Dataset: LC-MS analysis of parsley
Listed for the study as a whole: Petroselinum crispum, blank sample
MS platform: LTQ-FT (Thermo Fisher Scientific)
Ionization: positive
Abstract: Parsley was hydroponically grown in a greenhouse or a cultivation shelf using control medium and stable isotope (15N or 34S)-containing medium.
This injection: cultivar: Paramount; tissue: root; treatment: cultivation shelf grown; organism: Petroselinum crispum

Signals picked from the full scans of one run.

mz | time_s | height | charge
538.936 | 601 | 1.2e5 | -
197.041 | 601 | 1.2e5 | -
539.932 | 601 | 1.1e5 | -
480.491 | 601 | 8.0e4 | -
691.111 | 601 | 7.3e4 | -
561.634 | 601 | 7.3e4 | -
491.608 | 601 | 6.0e4 | 3
583.894 | 601 | 5.9e4 | -
711.902 | 601 | 5.6e4 | -
682.909 | 601 | 5.5e4 | -
554.899 | 601 | 4.3e4 | -
304.969 | 601 | 3.5e4 | -
520.716 | 603 | 1.1e5 | -
425.299 | 603 | 8.6e4 | -
482.102 | 603 | 8.6e4 | -
520.339 | 603 | 8.4e4 | -
368.593 | 603 | 7.7e4 | -
450.506 | 603 | 6.7e4 | -
280.993 | 603 | 6.6e4 | -
378.996 | 603 | 6.6e4 | -
631.435 | 603 | 6.4e4 | -
327.985 | 603 | 6.2e4 | -
518.588 | 603 | 6.0e4 | -
394.924 | 603 | 5.8e4 | -
492.976 | 603 | 4.4e4 | -
558.581 | 603 | 3.5e4 | -
311.972 | 603 | 3.3e4 | -
495.941 | 603 | 3.1e4 | -
394.916 | 604 | 1.3e5 | -
1105.731 | 604 | 1.2e5 | -
921.451 | 604 | 1.1e5 | -
481.779 | 604 | 1.0e5 | -
610.566 | 604 | 8.1e4 | -
957.123 | 604 | 6.8e4 | -
611.605 | 604 | 6.0e4 | -
481.564 | 604 | 5.0e4 | -
450.788 | 604 | 4.9e4 | -
480.171 | 604 | 4.8e4 | -
521.093 | 604 | 4.1e4 | -
724.868 | 604 | 3.8e4 | -
127.336 | 604 | 3.4e4 | -
368.589 | 606 | 9.1e4 | -
610.889 | 606 | 8.8e4 | 1
460.734 | 606 | 8.1e4 | -
218.984 | 606 | 8.0e4 | -
395.960 | 606 | 6.7e4 | -
553.431 | 606 | 6.5e4 | -
540.934 | 606 | 6.3e4 | -
671.910 | 606 | 6.2e4 | -
402.936 | 606 | 5.3e4 | -
516.231 | 606 | 5.2e4 | -
562.513 | 606 | 4.9e4 | -
691.058 | 606 | 4.7e4 | -
516.849 | 606 | 4.5e4 | -
677.023 | 608 | 1.3e5 | -
562.073 | 608 | 1.2e5 | -
518.464 | 608 | 1.2e5 | 2
846.072 | 608 | 1.1e5 | -
1125.873 | 608 | 1.1e5 | -
481.134 | 608 | 1.1e5 | -
847.069 | 608 | 1.0e5 | -
615.794 | 608 | 1.0e5 | -
613.692 | 608 | 1.0e5 | -
425.292 | 608 | 9.8e4 | -
518.838 | 608 | 9.7e4 | 2
516.973 | 608 | 9.6e4 | 2
841.125 | 608 | 9.5e4 | -
280.993 | 608 | 9.4e4 | -
560.758 | 608 | 9.4e4 | -
966.123 | 608 | 9.3e4 | -
243.997 | 608 | 9.3e4 | -
519.587 | 608 | 9.0e4 | 2
483.073 | 608 | 8.9e4 | -
567.928 | 608 | 8.9e4 | -
691.069 | 608 | 8.5e4 | -
517.966 | 608 | 8.4e4 | -
1129.409 | 608 | 7.8e4 | -
518.339 | 608 | 7.4e4 | -
1118.867 | 608 | 7.2e4 | -
837.209 | 608 | 6.9e4 | -
671.963 | 608 | 6.8e4 | -
151.035 | 608 | 6.7e4 | -
218.983 | 608 | 6.6e4 | -
517.345 | 608 | 6.6e4 | -
840.143 | 608 | 6.2e4 | -
309.974 | 608 | 6.1e4 | -
519.963 | 608 | 6.1e4 | -
584.891 | 608 | 6.0e4 | -
750.988 | 608 | 5.9e4 | -
745.539 | 608 | 5.3e4 | -
522.228 | 608 | 5.3e4 | -
480.706 | 608 | 5.3e4 | -
452.950 | 608 | 5.1e4 | -
564.721 | 608 | 5.0e4 | -
518.713 | 608 | 4.9e4 | -
458.465 | 608 | 4.8e4 | 2
516.725 | 608 | 4.7e4 | -
609.532 | 608 | 4.5e4 | -
712.903 | 608 | 4.4e4 | -
521.220 | 608 | 4.4e4 | -
1351.454 | 608 | 4.2e4 | -
519.604 | 608 | 4.1e4 | -
624.919 | 608 | 3.6e4 | -
257.977 | 608 | 3.4e4 | -
674.484 | 610 | 1.1e5 | -
502.601 | 610 | 1.0e5 | -
520.465 | 610 | 1.0e5 | 2
839.163 | 610 | 9.7e4 | -
582.894 | 610 | 8.2e4 | -
518.090 | 610 | 7.6e4 | -
483.723 | 610 | 7.6e4 | -
400.939 | 610 | 7.4e4 | -
963.534 | 610 | 6.6e4 | -
845.078 | 610 | 6.4e4 | -
559.885 | 610 | 6.1e4 | -
448.260 | 610 | 5.6e4 | -
327.565 | 610 | 5.1e4 | -
670.710 | 610 | 5.0e4 | -
450.224 | 610 | 4.7e4 | -
481.994 | 610 | 4.7e4 | -
711.905 | 610 | 4.7e4 | -
566.930 | 610 | 4.7e4 | -
295.968 | 610 | 3.9e4 | -
842.110 | 610 | 3.9e4 | -
169.045 | 610 | 3.9e4 | -
401.939 | 610 | 3.8e4 | -
359.481 | 610 | 3.8e4 | -
502.610 | 612 | 5.3e4 | -
515.860 | 612 | 5.1e4 | -
394.900 | 612 | 3.3e4 | -
921.409 | 612 | 2.8e4 | -
243.997 | 614 | 5.6e4 | -
614.310 | 643 | 4.1e4 | -
614.335 | 646 | 4.9e4 | -
691.124 | 646 | 4.3e4 | -
552.903 | 646 | 4.3e4 | -
691.112 | 650 | 7.2e4 | -
280.830 | 650 | 5.4e4 | -
274.873 | 650 | 4.0e4 | -
774.581 | 652 | 5.0e4 | -
858.543 | 652 | 4.3e4 | -
298.802 | 652 | 3.9e4 | -
942.504 | 652 | 2.8e4 | -
364.791 | 654 | 9.7e4 | -
690.619 | 654 | 8.1e4 | -
790.555 | 654 | 6.3e4 | 1
874.516 | 654 | 4.8e4 | -
502.635 | 654 | 4.4e4 | -
472.681 | 654 | 4.3e4 | -
808.527 | 654 | 3.8e4 | -
876.514 | 654 | 3.5e4 | -
438.735 | 654 | 3.0e4 | -
758.607 | 654 | 3.0e4 | -
538.670 | 656 | 1.1e5 | -
722.567 | 656 | 7.0e4 | -
708.591 | 656 | 5.5e4 | -
806.529 | 656 | 5.5e4 | -
796.512 | 656 | 5.0e4 | -
540.668 | 656 | 4.8e4 | -
348.817 | 656 | 4.5e4 | -
880.473 | 656 | 4.5e4 | -
864.497 | 656 | 3.9e4 | -
692.617 | 656 | 3.8e4 | -
812.486 | 656 | 3.5e4 | -
506.723 | 656 | 3.4e4 | -
450.751 | 656 | 3.4e4 | -
860.541 | 656 | 3.3e4 | -
848.524 | 656 | 3.3e4 | -
630.586 | 656 | 3.0e4 | -
470.683 | 657 | 1.2e5 | -
212.842 | 657 | 1.2e5 | -
432.727 | 657 | 1.0e5 | -
706.593 | 657 | 8.6e4 | -
606.658 | 657 | 8.6e4 | -
640.604 | 657 | 7.8e4 | -
556.642 | 657 | 7.7e4 | -
454.709 | 657 | 7.0e4 | -
382.763 | 657 | 6.7e4 | -
212.841 | 657 | 6.7e4 | -
522.697 | 657 | 6.6e4 | -
416.753 | 657 | 6.1e4 | -
724.565 | 657 | 5.8e4 | -
712.550 | 657 | 5.7e4 | -
696.576 | 657 | 5.5e4 | -
628.588 | 657 | 5.3e4 | -
606.606 | 657 | 4.8e4 | -
590.632 | 657 | 4.6e4 | -
386.721 | 657 | 4.6e4 | -
434.725 | 657 | 4.5e4 | -
780.537 | 657 | 4.4e4 | -
590.684 | 657 | 4.2e4 | -
516.688 | 657 | 3.7e4 | -
798.510 | 657 | 3.7e4 | -
882.469 | 657 | 3.6e4 | -
691.101 | 657 | 3.4e4 | -
608.656 | 657 | 3.3e4 | -
608.604 | 657 | 3.2e4 | -
728.523 | 657 | 3.2e4 | -
714.548 | 657 | 3.1e4 | -
866.497 | 657 | 3.1e4 | -
680.602 | 657 | 3.0e4 | -
524.694 | 657 | 3.0e4 | -
644.562 | 657 | 2.9e4 | -
574.658 | 657 | 2.9e4 | -
622.632 | 659 | 1.2e5 | 1
638.606 | 659 | 1.0e5 | -
432.779 | 659 | 4.6e4 | -
814.483 | 659 | 4.5e4 | -
614.284 | 659 | 4.2e4 | 3
674.646 | 659 | 3.7e4 | -
552.858 | 659 | 3.5e4 | -
776.578 | 659 | 3.4e4 | -
456.707 | 659 | 3.3e4 | -
730.520 | 659 | 3.0e4 | -
394.911 | 659 | 2.8e4 | -
532.714 | 661 | 1.3e5 | -
448.752 | 661 | 1.1e5 | -
516.740 | 661 | 7.0e4 | -
550.686 | 661 | 6.3e4 | -
466.725 | 661 | 6.0e4 | -
534.712 | 661 | 5.0e4 | -
960.476 | 661 | 4.0e4 | -
668.689 | 661 | 3.9e4 | -
616.675 | 663 | 1.2e5 | -
632.649 | 663 | 1.1e5 | -
716.611 | 663 | 1.0e5 | -
700.637 | 663 | 8.8e4 | -
718.609 | 663 | 7.4e4 | -
684.663 | 663 | 7.3e4 | -
784.598 | 663 | 7.1e4 | -
800.573 | 663 | 7.1e4 | -
852.587 | 663 | 7.0e4 | -
600.701 | 663 | 6.9e4 | -
634.647 | 663 | 6.0e4 | -
768.625 | 663 | 5.8e4 | -
702.635 | 663 | 5.8e4 | -
786.595 | 663 | 5.4e4 | -
802.571 | 663 | 5.2e4 | -
870.557 | 663 | 5.1e4 | -
686.661 | 663 | 4.9e4 | -
618.673 | 663 | 4.7e4 | -
770.622 | 663 | 4.3e4 | -
342.860 | 663 | 4.0e4 | -
584.728 | 663 | 3.8e4 | -
602.699 | 663 | 3.0e4 | -
836.611 | 663 | 2.9e4 | -
691.113 | 664 | 1.0e5 | -
868.561 | 664 | 5.5e4 | -
854.585 | 664 | 4.3e4 | -
968.497 | 664 | 3.2e4 | -
274.873 | 666 | 1.2e5 | -
664.730 | 666 | 3.9e4 | -
360.833 | 666 | 3.6e4 | -
425.302 | 666 | 3.3e4 | -
746.832 | 666 | 3.2e4 | -
866.599 | 666 | 3.2e4 | -
662.870 | 666 | 3.0e4 | -
982.606 | 666 | 3.0e4 | -
798.611 | 666 | 3.0e4 | -
614.293 | 668 | 1.2e5 | -
552.866 | 668 | 1.0e5 | -
502.608 | 668 | 6.9e4 | -
661.686 | 668 | 5.4e4 | 1
578.771 | 668 | 5.2e4 | -
814.681 | 668 | 4.3e4 | -
1082.541 | 668 | 4.3e4 | -
748.691 | 668 | 3.6e4 | -
410.848 | 668 | 3.0e4 | -
614.304 | 670 | 1.3e5 | -
846.630 | 670 | 1.1e5 | 1
691.089 | 670 | 1.1e5 | -
662.733 | 670 | 8.3e4 | -
1030.528 | 670 | 7.3e4 | -
494.810 | 670 | 7.3e4 | -
914.617 | 670 | 7.2e4 | -
502.614 | 670 | 7.1e4 | -
789.812 | 670 | 6.4e4 | -
1000.578 | 670 | 6.2e4 | -
916.615 | 670 | 5.8e4 | -
998.580 | 670 | 5.2e4 | -
394.913 | 670 | 4.9e4 | -
646.759 | 670 | 4.5e4 | -
687.692 | 670 | 3.9e4 | -
850.627 | 670 | 3.9e4 | -
728.674 | 670 | 3.7e4 | -
794.712 | 670 | 3.6e4 | -
1084.540 | 670 | 3.6e4 | -
710.751 | 670 | 3.3e4 | -
1034.525 | 670 | 3.3e4 | -
1184.474 | 670 | 3.3e4 | -
336.949 | 670 | 3.2e4 | -
934.589 | 670 | 3.0e4 | -
746.644 | 670 | 2.9e4 | -
190.912 | 670 | 2.9e4 | -
946.565 | 672 | 1.1e5 | 1
930.592 | 672 | 1.0e5 | 1
426.822 | 672 | 1.0e5 | -
528.756 | 672 | 1.0e5 | -
680.704 | 672 | 9.8e4 | -
746.694 | 672 | 9.2e4 | -
342.861 | 672 | 8.5e4 | -
830.656 | 672 | 8.2e4 | -
1014.553 | 672 | 8.0e4 | -
1048.500 | 672 | 7.0e4 | -
444.794 | 672 | 6.7e4 | -
596.743 | 672 | 6.7e4 | -
1016.551 | 672 | 6.6e4 | -
652.699 | 672 | 5.9e4 | 1
618.706 | 672 | 5.9e4 | -
546.728 | 672 | 5.8e4 | -
1100.514 | 672 | 5.5e4 | -
821.623 | 672 | 5.4e4 | 1
832.653 | 672 | 5.1e4 | -
855.617 | 672 | 4.8e4 | 1
1098.515 | 672 | 4.6e4 | -
462.766 | 672 | 4.5e4 | -
619.705 | 672 | 4.5e4 | 1
428.820 | 672 | 4.4e4 | -
738.659 | 672 | 4.4e4 | -
668.673 | 672 | 4.4e4 | -
1116.487 | 672 | 4.3e4 | -
787.628 | 672 | 4.3e4 | -
702.666 | 672 | 4.3e4 | -
704.665 | 672 | 4.2e4 | -
737.660 | 672 | 4.1e4 | -
627.693 | 672 | 4.1e4 | -
730.720 | 672 | 3.9e4 | -
736.662 | 672 | 3.9e4 | -
966.537 | 672 | 3.9e4 | -
782.636 | 672 | 3.8e4 | -
829.607 | 672 | 3.8e4 | 1
745.648 | 672 | 3.8e4 | -
813.634 | 672 | 3.8e4 | -
660.686 | 672 | 3.6e4 | -
1114.488 | 672 | 3.3e4 | -
786.627 | 672 | 3.3e4 | -
698.676 | 672 | 3.2e4 | -
744.649 | 672 | 3.0e4 | -
276.871 | 672 | 2.9e4 | -
766.664 | 672 | 2.8e4 | -
206.885 | 673 | 1.2e5 | -
962.539 | 673 | 9.1e4 | -
1032.525 | 673 | 6.9e4 | -
1046.502 | 673 | 6.7e4 | -
512.782 | 673 | 6.0e4 | -
703.666 | 673 | 5.6e4 | -
882.573 | 673 | 5.0e4 | -
208.884 | 673 | 4.8e4 | -
771.653 | 673 | 4.7e4 | -
714.650 | 673 | 4.4e4 | -
798.612 | 673 | 4.4e4 | -
905.583 | 673 | 4.2e4 | -
425.309 | 673 | 4.2e4 | -
729.674 | 673 | 3.6e4 | -
378.805 | 673 | 3.3e4 | -
580.769 | 673 | 2.8e4 | -
614.346 | 675 | 7.3e4 | -
1343.882 | 675 | 4.9e4 | -
1348.918 | 675 | 4.8e4 | -
824.602 | 675 | 4.0e4 | -
1120.449 | 675 | 3.3e4 | -
429.240 | 675 | 3.3e4 | -
868.570 | 677 | 8.1e4 | -
600.711 | 677 | 6.9e4 | -
952.531 | 677 | 6.7e4 | 1
854.595 | 677 | 5.9e4 | -
702.644 | 677 | 5.4e4 | -
1036.489 | 677 | 5.3e4 | -
532.723 | 677 | 5.1e4 | -
1038.488 | 677 | 4.8e4 | -
629.676 | 677 | 3.9e4 | -
459.773 | 677 | 3.4e4 | -
208.883 | 677 | 3.3e4 | -
364.801 | 677 | 3.1e4 | -
827.587 | 677 | 2.8e4 | -
886.541 | 678 | 1.1e5 | -
784.607 | 678 | 9.5e4 | -
616.685 | 678 | 8.8e4 | -
684.673 | 678 | 7.8e4 | -
768.634 | 678 | 7.7e4 | -
296.813 | 678 | 7.3e4 | -
852.596 | 678 | 7.2e4 | -
448.762 | 678 | 6.9e4 | -
1105.699 | 678 | 6.3e4 | -
870.568 | 678 | 5.9e4 | -
618.683 | 678 | 5.0e4 | -
432.788 | 678 | 4.8e4 | -
770.632 | 678 | 4.2e4 | -
550.695 | 678 | 3.9e4 | -
720.616 | 678 | 3.7e4 | -
854.552 | 678 | 3.5e4 | -
1125.341 | 678 | 3.4e4 | -
740.642 | 678 | 3.0e4 | -
668.698 | 678 | 2.8e4 | -
768.592 | 680 | 1.1e5 | -
548.697 | 680 | 1.1e5 | -
466.734 | 680 | 1.1e5 | -
552.870 | 680 | 1.0e5 | -
382.773 | 680 | 9.1e4 | -
516.707 | 680 | 9.0e4 | -
